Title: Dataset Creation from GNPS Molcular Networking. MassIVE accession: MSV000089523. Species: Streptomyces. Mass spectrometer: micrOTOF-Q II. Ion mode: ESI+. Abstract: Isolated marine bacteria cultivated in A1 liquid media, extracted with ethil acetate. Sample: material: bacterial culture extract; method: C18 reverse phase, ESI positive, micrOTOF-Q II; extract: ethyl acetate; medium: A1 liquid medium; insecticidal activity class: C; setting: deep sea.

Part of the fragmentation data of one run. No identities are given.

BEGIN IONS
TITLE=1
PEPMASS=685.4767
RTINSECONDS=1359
455.309 100
344.253 93
568.394 45
342.228 34
102.051 32
456.317 27
569.397 19
345.256 16
343.227 8
457.311 7
END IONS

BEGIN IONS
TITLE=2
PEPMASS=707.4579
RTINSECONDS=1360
707.456 100
495.304 13
608.388 10
382.216 9
380.224 8
267.165 7
366.238 7
609.387 5
364.205 4
496.302 3
END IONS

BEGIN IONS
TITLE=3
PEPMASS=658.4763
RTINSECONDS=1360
101.057 100
641.436 25
642.464 19
391.268 8
102.061 7
656.557 7
333.227 5
291.224 5
656.359 5
302.112 4
END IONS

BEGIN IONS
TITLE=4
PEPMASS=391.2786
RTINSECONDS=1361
391.280 100
376.215 6
389.258 6
374.281 5
279.102 5
349.074 5
373.269 4
383.315 4
149.067 3
380.150 3
END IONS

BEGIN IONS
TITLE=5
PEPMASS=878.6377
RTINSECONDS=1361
453.281 100
280.127 78
864.585 78
419.232 75
365.282 67
584.151 67
597.200 61
619.400 61
737.242 61
515.221 58
END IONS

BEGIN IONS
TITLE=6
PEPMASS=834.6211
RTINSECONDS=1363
834.618 100
467.367 55
818.590 54
468.367 39
453.338 38
751.485 37
628.521 35
408.309 33
469.248 33
96.032 30
END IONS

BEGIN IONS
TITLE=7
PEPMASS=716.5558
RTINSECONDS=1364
363.236 100
716.548 53
341.257 28
699.524 24
364.245 21
697.474 21
696.488 18
698.453 18
453.294 17
105.066 16
END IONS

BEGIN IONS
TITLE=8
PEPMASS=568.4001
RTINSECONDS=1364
101.051 100
278.102 77
355.251 75
301.074 72
337.252 70
284.109 62
353.246 61
535.289 57
565.328 57
420.777 56
END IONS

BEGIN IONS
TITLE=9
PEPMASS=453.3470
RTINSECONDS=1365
453.352 100
381.312 15
399.330 11
451.320 6
382.315 4
105.068 4
319.241 3
125.094 3
109.058 3
301.205 2
END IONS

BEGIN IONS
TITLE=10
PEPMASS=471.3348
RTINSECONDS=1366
133.087 100
469.307 92
309.180 91
107.090 77
95.081 73
278.109 66
333.186 64
109.096 57
337.199 54
435.240 51
END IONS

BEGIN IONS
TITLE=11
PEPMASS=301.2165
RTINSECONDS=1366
301.218 100
117.065 21
105.074 17
109.095 13
119.080 9
131.078 8
284.157 8
95.048 6
283.197 6
189.068 6
END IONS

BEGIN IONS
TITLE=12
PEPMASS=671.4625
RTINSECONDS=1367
655.482 100
316.228 73
469.329 57
619.467 49
582.398 46
669.438 37
637.479 28
371.227 26
311.283 26
102.053 21
END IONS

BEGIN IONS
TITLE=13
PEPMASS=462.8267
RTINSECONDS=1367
461.284 100
286.178 55
444.217 38
273.054 32
328.073 31
393.316 31
427.312 30
460.268 30
425.301 28
429.318 28
END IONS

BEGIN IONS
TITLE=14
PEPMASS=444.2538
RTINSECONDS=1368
444.253 100
301.179 78
302.179 13
426.398 9
285.108 7
412.226 6
305.093 5
105.068 4
144.081 4
272.100 4
END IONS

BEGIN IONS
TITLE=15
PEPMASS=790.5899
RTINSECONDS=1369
603.530 100
790.594 45
604.534 42
773.558 9
774.558 7
775.530 6
117.087 5
757.425 4
349.252 4
465.352 4
END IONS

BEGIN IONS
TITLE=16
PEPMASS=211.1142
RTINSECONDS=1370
115.059 100
98.982 53
95.082 48
139.060 32
86.056 27
98.047 27
114.096 26
168.122 24
94.973 7
104.991 6
END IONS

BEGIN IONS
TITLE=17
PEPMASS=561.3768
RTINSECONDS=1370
561.370 100
559.378 55
544.468 51
119.083 47
133.084 43
277.218 41
130.058 36
121.062 32
277.100 28
341.148 26
END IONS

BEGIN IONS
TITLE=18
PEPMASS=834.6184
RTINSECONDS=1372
834.607 100
819.556 87
818.574 43
817.564 32
820.557 26
817.675 25
338.115 24
519.110 24
465.353 22
462.331 21
END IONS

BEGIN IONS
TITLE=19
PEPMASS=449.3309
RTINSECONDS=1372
105.071 100
381.317 98
447.309 87
355.267 78
397.309 78
95.085 78
133.096 62
131.077 57
356.268 57
399.325 56
END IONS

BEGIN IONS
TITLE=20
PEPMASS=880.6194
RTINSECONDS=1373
367.130 100
453.164 65
281.095 57
711.264 30
625.253 30
539.216 26
451.333 17
554.388 17
751.351 17
411.038 15
END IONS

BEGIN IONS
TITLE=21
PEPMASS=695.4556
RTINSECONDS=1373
695.456 100
381.172 32
693.444 17
331.206 10
552.502 9
439.212 9
382.170 8
692.505 8
299.257 6
109.056 5
END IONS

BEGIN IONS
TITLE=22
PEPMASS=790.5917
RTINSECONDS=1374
603.531 100
790.585 84
604.532 38
773.562 22
774.563 18
349.253 13
339.287 12
291.213 11
407.305 7
775.550 7
END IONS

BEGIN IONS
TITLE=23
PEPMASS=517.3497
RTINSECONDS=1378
426.300 100
515.368 93
502.349 69
281.247 55
277.221 44
383.257 41
288.087 38
146.062 38
484.334 38
299.265 35
END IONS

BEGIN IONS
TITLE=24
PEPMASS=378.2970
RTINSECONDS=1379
325.250 100
326.257 33
343.265 31
345.269 22
327.262 17
105.071 15
269.195 15
307.251 14
95.080 7
100.075 7
END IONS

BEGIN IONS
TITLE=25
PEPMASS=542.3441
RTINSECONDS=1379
542.338 100
540.413 10
523.299 9
404.187 9
316.154 7
102.091 7
405.215 6
277.214 6
429.174 6
278.215 6
END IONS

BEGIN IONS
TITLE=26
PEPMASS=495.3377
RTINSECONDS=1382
277.212 100
121.066 60
495.339 38
493.299 33
133.088 32
122.065 26
492.293 26
119.047 23
109.095 17
441.362 16
END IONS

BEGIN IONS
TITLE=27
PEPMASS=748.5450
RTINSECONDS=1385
748.538 100
731.515 23
732.518 10
733.510 5
746.320 2
391.280 2
133.084 1
317.264 1
455.304 1
361.295 1
END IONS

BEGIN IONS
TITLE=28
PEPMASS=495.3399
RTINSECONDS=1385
360.189 100
277.217 95
493.350 76
103.050 38
121.069 38
485.304 35
309.190 32
359.094 29
480.367 26
361.197 25
END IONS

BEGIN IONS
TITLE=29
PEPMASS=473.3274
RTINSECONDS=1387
473.322 100
277.212 12
121.064 10
119.082 6
471.315 5
278.217 4
441.267 4
459.279 3
133.087 3
91.052 3
END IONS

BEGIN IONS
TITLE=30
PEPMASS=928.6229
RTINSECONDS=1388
795.519 100
278.112 88
533.383 81
453.348 79
299.269 76
485.348 69
123.112 68
440.460 68
459.250 65
728.479 65
END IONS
